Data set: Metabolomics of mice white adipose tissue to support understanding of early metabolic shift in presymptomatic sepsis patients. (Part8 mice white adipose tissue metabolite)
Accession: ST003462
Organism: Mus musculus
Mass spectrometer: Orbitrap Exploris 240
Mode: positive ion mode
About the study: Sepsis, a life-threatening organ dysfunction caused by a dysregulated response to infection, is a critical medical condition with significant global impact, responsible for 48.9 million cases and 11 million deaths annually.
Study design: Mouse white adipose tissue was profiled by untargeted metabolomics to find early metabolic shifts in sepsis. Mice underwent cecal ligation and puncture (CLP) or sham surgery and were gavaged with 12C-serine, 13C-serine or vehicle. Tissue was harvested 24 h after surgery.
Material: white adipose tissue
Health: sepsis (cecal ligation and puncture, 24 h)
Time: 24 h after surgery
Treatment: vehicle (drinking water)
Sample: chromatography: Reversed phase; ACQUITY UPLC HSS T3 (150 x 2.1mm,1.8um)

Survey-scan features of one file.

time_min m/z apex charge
4.30 152.071 7.3e4 -
4.30 216.978 6.7e4 -
4.32 181.026 4.0e5 -
4.32 224.140 1.0e5 -
4.34 110.060 6.9e4 -
4.35 189.073 4.3e5 -
4.36 167.091 7.0e5 1
4.36 146.118 4.1e5 1
4.36 139.050 3.1e5 -
4.36 114.091 2.7e5 -
4.36 121.040 1.8e5 -
4.36 75.044 9.6e4 -
4.36 206.048 8.0e4 -
4.36 431.819 7.9e4 -
4.37 262.129 6.2e5 1
4.37 152.107 4.7e5 1
4.37 226.082 3.6e5 -
4.37 200.128 1.0e5 -
4.37 204.123 8.8e4 -
4.38 403.230 1.7e5 -
4.38 228.098 1.6e5 -
4.38 405.209 1.3e5 -
4.38 83.060 8.2e4 -
4.40 136.076 4.1e5 -
4.40 123.044 1.3e5 -
4.40 282.006 1.0e5 -
4.40 147.044 9.7e4 -
4.42 132.958 5.4e5 -
4.43 574.095 9.8e4 -
4.43 467.801 6.8e4 -
4.46 221.096 1.0e5 -
4.46 79.956 7.8e4 -
4.46 239.248 7.6e4 -
4.47 204.087 6.8e5 -
4.47 258.108 4.3e5 -
4.47 236.113 4.2e5 -
4.47 126.066 3.4e5 -
4.47 186.076 2.4e5 -
4.47 126.055 1.0e5 -
4.47 258.095 8.4e4 -
4.48 74.060 4.8e5 -
4.50 667.078 3.6e5 -
4.50 308.080 3.3e5 -
4.50 73.969 2.6e5 -
4.50 213.123 2.5e5 1
4.50 113.060 2.2e5 -
4.50 84.044 1.9e5 -
4.50 130.050 1.2e5 -
4.50 279.101 6.7e4 -
4.52 102.091 2.2e5 -
4.52 203.178 2.1e5 -
4.52 200.176 1.3e5 -
4.52 246.187 1.0e5 -
4.55 175.023 3.4e5 -
4.55 117.055 1.9e5 -
4.55 252.965 1.6e5 -
4.55 154.025 1.2e5 -
4.55 187.108 9.0e4 -
4.55 370.901 8.8e4 -
4.56 236.113 7.9e5 -
4.56 398.166 6.9e5 1
4.56 204.087 2.3e5 -
4.56 415.192 1.6e5 -
4.57 260.160 1.1e5 -
4.60 283.033 3.0e5 -
4.60 345.002 2.8e5 1
4.60 154.123 2.1e5 -
4.60 133.049 2.0e5 -
4.60 444.926 1.8e5 -
4.60 172.146 1.1e5 -
4.60 96.081 1.1e5 -
4.60 172.170 8.2e4 -
4.60 241.128 7.8e4 -
4.61 215.103 4.0e5 -
4.61 114.091 3.2e5 -
4.61 118.123 2.7e5 -
4.61 120.065 1.4e5 -
4.62 136.062 1.1e5 -
4.63 102.128 1.1e5 -
4.63 114.066 6.9e4 -
4.65 86.060 4.2e5 -
4.65 208.154 1.5e5 -
4.65 338.182 7.6e4 -
4.65 123.092 7.4e4 -
4.66 196.181 4.2e5 1
4.67 210.112 1.9e5 -
4.68 132.958 7.6e5 -
4.68 204.087 3.3e5 -
4.68 236.113 1.9e5 -
4.68 186.076 1.4e5 -
4.68 258.095 1.2e5 -
4.68 168.065 1.1e5 -
4.68 138.055 7.8e4 -
4.69 195.076 1.9e5 -
4.70 124.053 5.9e5 -
4.70 96.044 1.8e5 -
4.70 159.013 1.1e5 -
4.72 202.004 2.9e5 -
4.72 204.002 1.2e5 -
4.72 79.042 1.0e5 -
4.72 222.980 1.0e5 -
4.72 368.910 8.3e4 -
4.72 202.988 7.8e4 -
4.72 295.891 7.7e4 -
4.72 145.037 7.4e4 -
4.73 250.144 1.9e5 1
4.74 252.123 1.7e5 1
4.74 294.181 8.7e4 -
4.75 233.149 1.4e5 -
4.76 241.155 1.4e5 -
4.76 271.140 8.5e4 -
4.77 267.134 5.6e5 -
4.77 230.175 9.7e4 -
4.77 159.065 8.6e4 -
4.78 166.072 5.8e5 -
4.78 89.071 8.6e4 -
4.80 209.092 1.9e5 -
4.80 149.081 8.2e4 -
4.81 126.066 2.0e5 -
4.81 97.028 1.7e5 -
4.81 72.044 8.3e4 -
4.81 227.032 7.0e4 -
4.82 236.128 3.3e5 1
4.82 229.155 2.3e5 -
4.82 218.175 1.1e5 -
4.83 156.138 6.2e5 1
4.83 380.112 1.2e5 -
4.84 276.144 6.4e5 -
4.86 132.958 7.7e5 -
4.86 386.113 2.9e5 -
4.86 177.076 7.8e4 -
4.87 150.969 4.7e5 -
4.87 408.144 7.0e4 -
4.88 387.089 2.1e5 -
4.88 212.206 1.9e5 -
4.88 217.068 7.8e4 -
4.89 172.133 7.0e5 -
4.89 196.097 1.4e5 -
4.90 271.065 1.4e5 -
4.90 217.057 8.5e4 -
4.92 165.041 1.5e5 -
4.92 117.055 1.4e5 -
4.92 167.118 1.1e5 -
4.92 166.086 7.1e4 -
4.93 153.066 7.0e5 -
4.93 154.050 2.5e5 -
4.93 175.048 1.3e5 -
4.93 251.064 1.2e5 -
4.93 168.066 8.7e4 -
4.93 113.035 6.9e4 -
4.94 238.144 3.0e5 -
4.94 339.112 1.1e5 -
4.94 135.102 9.1e4 -
4.94 81.070 8.6e4 -
4.94 124.076 6.8e4 -
4.95 262.165 2.7e5 -
4.95 178.123 1.2e5 -
4.96 186.185 1.4e5 -
4.96 484.828 8.8e4 1
4.98 150.969 5.3e5 -
4.98 74.060 2.5e5 -
4.98 165.076 7.9e4 -
4.98 485.811 7.1e4 -
4.98 187.058 6.9e4 -
4.99 478.108 2.1e5 -
4.99 499.611 7.3e4 -
5.00 203.139 7.2e5 -
5.00 246.206 4.6e5 -
5.00 86.096 2.2e5 -
5.00 385.129 1.6e5 -
5.00 232.154 6.8e4 -
5.01 288.203 2.4e5 -
5.02 431.141 4.1e5 -
5.03 261.144 1.8e5 -
5.03 257.113 8.7e4 -
5.05 138.043 5.8e5 1
5.05 153.066 5.0e5 -
5.05 274.201 1.0e5 -
5.05 159.028 1.0e5 -
5.05 514.943 7.5e4 -
5.05 400.031 7.5e4 -
5.05 485.964 7.1e4 -
5.06 599.091 5.1e5 1
5.06 369.013 4.2e5 1
5.06 313.125 3.3e5 1
5.06 310.176 2.1e5 1
5.06 457.154 1.2e5 -
5.06 368.193 8.0e4 -
5.07 362.086 4.6e5 -
5.07 417.246 6.8e4 -
5.08 240.144 1.0e5 -
5.09 307.122 1.8e5 -
5.09 348.036 1.8e5 -
5.09 350.034 7.9e4 -
5.11 199.180 4.8e5 1
5.11 246.206 3.2e5 -
5.11 152.057 2.3e5 -
5.11 284.099 2.2e5 -
5.11 200.165 1.3e5 -
5.12 203.139 2.8e5 -
5.12 204.087 1.1e5 -
5.14 348.070 3.6e5 -
5.14 271.075 2.2e5 1
5.15 173.078 5.0e5 -
5.15 168.123 4.0e5 -
5.15 133.086 3.6e5 -
5.15 107.070 2.0e5 -
5.15 187.144 9.9e4 -
5.17 83.049 9.1e4 -
5.17 451.250 7.5e4 -
5.18 275.075 4.5e5 -
5.18 236.128 3.0e5 1
5.20 485.359 3.9e5 -
5.20 88.076 3.4e5 -
5.20 115.075 2.1e5 1
5.20 71.049 1.3e5 -
5.20 271.093 8.6e4 -
5.20 124.076 8.0e4 -
5.20 175.096 7.0e4 -
5.21 254.160 6.7e4 -
5.22 244.191 6.2e5 -
5.22 601.032 1.1e5 3
5.24 189.123 3.3e5 -
5.24 378.133 2.0e5 -
5.24 216.196 1.6e5 -
5.24 256.118 6.7e4 -
5.24 484.828 6.7e4 -
5.25 160.076 7.1e5 1
5.25 268.104 2.6e5 -
5.25 290.086 1.1e5 -
5.25 177.102 9.2e4 -
5.27 157.086 6.8e4 -
5.28 165.031 2.8e5 1
5.29 245.100 4.0e5 -
5.29 462.269 3.6e5 2
5.29 131.070 1.2e5 -
5.29 431.819 6.7e4 -
5.30 149.961 9.9e4 -
5.30 406.711 9.2e4 -
5.31 80.049 8.0e5 -
5.31 217.155 1.9e5 -
5.31 367.150 1.8e5 -
5.33 209.092 7.9e4 -
5.34 323.039 3.5e5 -
5.34 558.333 2.9e5 3
5.34 133.050 2.6e5 -
5.34 154.025 1.3e5 -
5.34 136.014 1.0e5 -
5.34 122.096 9.1e4 -
5.35 114.091 3.2e5 -
5.35 346.091 2.6e5 -
5.35 362.086 7.0e4 -
5.36 293.243 1.8e5 -
5.37 290.160 4.0e5 -
5.37 250.144 2.9e5 1
5.37 276.180 9.1e4 -
5.38 220.146 3.3e5 -
5.38 276.108 1.7e5 -
5.38 151.061 1.5e5 -
5.38 222.143 9.6e4 -
5.40 97.169 3.7e5 -
5.40 81.148 2.9e5 -
5.40 101.060 2.0e5 -
5.40 150.055 1.1e5 -
5.42 630.361 9.4e4 -
5.43 144.066 2.3e5 -
5.44 298.115 5.4e5 -
5.44 114.091 3.2e5 -
5.44 166.072 3.2e5 -
5.44 167.082 2.5e5 -
5.44 71.086 1.5e5 -
5.44 119.060 1.4e5 -
5.45 88.112 7.2e5 -
5.45 136.062 5.0e5 -
5.45 164.074 1.7e5 -
5.45 100.112 1.5e5 -
5.45 239.175 1.0e5 -
5.47 138.128 6.3e5 1
5.47 144.138 1.6e5 -
5.47 276.181 1.3e5 -
5.47 314.850 6.7e4 -
5.49 252.159 6.6e5 1
5.49 239.149 2.5e5 -
5.49 256.175 1.8e5 -
5.50 296.043 1.3e5 -
5.50 136.022 1.2e5 -
5.50 391.996 9.3e4 -
5.51 596.295 6.4e5 -
5.51 601.273 6.0e5 -
5.51 611.761 5.5e5 2
5.51 823.344 5.4e5 -
5.51 175.134 5.0e5 -
5.51 138.093 4.9e5 -
5.51 558.341 4.0e5 -
5.51 109.092 3.3e5 -
5.51 973.483 3.0e5 -
5.51 595.288 2.6e5 -
5.51 794.377 2.4e5 -
5.51 446.182 2.3e5 -
5.51 628.733 1.9e5 -
5.51 170.160 1.8e5 -
5.51 291.064 1.7e5 -
5.51 423.167 1.5e5 -
5.51 627.733 1.5e5 -
5.51 110.098 1.5e5 -
5.51 346.222 1.2e5 -
5.51 212.092 1.2e5 -
5.51 305.079 1.2e5 -
5.51 437.161 1.1e5 -
5.51 272.066 1.0e5 -
5.52 126.118 7.6e5 -
5.52 664.172 3.4e5 1
5.52 687.334 3.3e5 2
5.52 136.081 2.3e5 -
5.52 745.429 2.1e5 -
5.52 195.112 2.0e5 -
5.52 129.128 1.9e5 -
5.52 400.177 1.8e5 -
5.52 822.342 1.7e5 -
5.52 113.087 1.6e5 -
5.52 447.189 1.5e5 -
5.52 108.086 1.5e5 -
5.52 813.855 1.5e5 -
5.52 155.097 1.5e5 -
5.52 273.054 1.5e5 -
5.52 315.064 1.3e5 -
5.52 258.089 1.2e5 -
5.52 972.480 9.4e4 -
5.52 169.097 8.3e4 -
5.52 218.100 7.6e4 -
5.52 385.213 7.3e4 -
5.52 183.058 6.6e4 -
5.53 265.079 5.8e5 -
5.53 172.124 2.4e5 -
5.53 567.877 2.3e5 -
5.53 225.196 1.6e5 -
5.53 572.298 1.5e5 -
5.53 416.227 1.3e5 -
5.53 317.113 9.6e4 -
5.53 406.012 8.0e4 -
5.55 322.187 1.1e5 -
5.55 199.108 7.1e4 -
5.56 209.102 6.2e5 1
5.56 100.076 3.1e5 -
5.56 163.096 1.8e5 -
5.56 231.084 1.5e5 -
5.56 191.091 1.2e5 -
5.56 233.150 1.0e5 -
5.56 265.196 7.8e4 -
5.57 188.068 3.4e5 -
5.57 149.060 2.9e5 -
5.57 266.011 2.2e5 -
5.57 131.049 1.5e5 -
5.57 187.094 9.6e4 -
5.57 103.054 7.5e4 -
5.58 208.133 2.5e5 1
5.58 184.170 1.3e5 -
5.59 384.772 7.0e5 2
5.59 256.850 1.4e5 -
5.59 634.118 1.4e5 -
5.59 249.127 9.9e4 -
5.59 633.868 7.8e4 2
5.60 221.170 6.2e5 2
5.60 136.112 2.2e5 1
5.60 138.091 8.8e4 -
5.60 441.333 7.2e4 -
5.61 300.217 4.3e5 -
5.61 222.149 2.4e5 1
5.63 545.306 5.9e5 3
5.63 359.104 4.1e5 -
5.63 114.091 3.3e5 -
5.63 114.066 7.9e4 -
5.63 817.956 7.9e4 -
5.63 180.138 7.7e4 -
5.64 264.159 1.5e5 -
5.64 467.348 1.1e5 -
5.64 605.955 9.0e4 3
5.65 253.118 9.6e4 -
5.66 295.129 1.5e5 -
5.66 180.102 1.0e5 -
5.66 159.065 8.8e4 -
5.67 177.112 8.2e5 1
5.67 151.096 5.3e5 1
5.67 107.070 3.7e5 -
5.67 281.149 3.1e5 -
5.67 212.149 2.0e5 -
5.67 233.079 8.5e4 -
5.68 127.075 2.1e5 -
5.68 219.134 2.1e5 -
5.68 398.141 9.4e4 -
5.68 548.633 8.0e4 -
5.69 241.215 3.9e5 2
5.69 137.046 2.6e5 -
5.69 251.077 2.4e5 -
5.69 494.261 2.1e5 -
5.69 377.146 1.4e5 -
5.70 437.251 1.7e5 -
5.70 360.202 1.2e5 -
5.72 201.110 1.6e5 -
5.72 131.070 1.5e5 -
